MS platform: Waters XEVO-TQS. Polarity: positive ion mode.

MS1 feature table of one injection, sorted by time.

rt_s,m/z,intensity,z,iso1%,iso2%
602,686.947,9.1e6,-,-,-
605,782.445,1.7e7,-,-,-
605,782.573,1.6e7,-,-,-
605,782.509,1.5e7,-,-,-
605,796.591,1.5e7,-,-,-
605,782.253,1.5e7,-,-,-
605,782.637,1.5e7,-,-,-
605,782.701,1.3e7,-,-,-
605,782.317,1.3e7,-,-,-
605,782.189,1.3e7,-,-,-
605,782.125,1.2e7,-,-,-
605,686.563,1.1e7,-,-,-
605,782.765,1.1e7,-,-,-
605,768.236,1.0e7,-,-,-
605,686.883,8.7e6,-,-,-
609,796.655,1.6e7,-,-,-
609,796.015,1.3e7,-,-,-
609,781.997,1.3e7,-,-,-
609,797.743,9.4e6,-,-,-
612,796.463,1.8e7,-,-,-
612,796.527,1.6e7,-,-,-
612,796.719,1.4e7,-,-,-
612,810.032,1.2e7,-,-,-
612,537.101,1.0e7,-,-,-
612,795.951,9.6e6,-,-,-
612,621.914,9.4e6,-,-,-
612,750.762,9.2e6,-,-,-
615,796.271,1.7e7,-,-,-
615,796.399,1.7e7,-,-,-
615,796.207,1.7e7,-,-,-
615,796.143,1.5e7,-,-,-
615,810.288,1.4e7,-,-,-
615,810.224,1.4e7,-,-,-
615,810.608,1.3e7,-,-,-
615,796.847,1.3e7,-,-,-
615,810.800,1.3e7,-,-,-
615,796.783,1.3e7,-,-,-
615,810.736,1.2e7,-,-,-
615,686.435,1.1e7,-,-,-
615,797.039,1.0e7,-,-,-
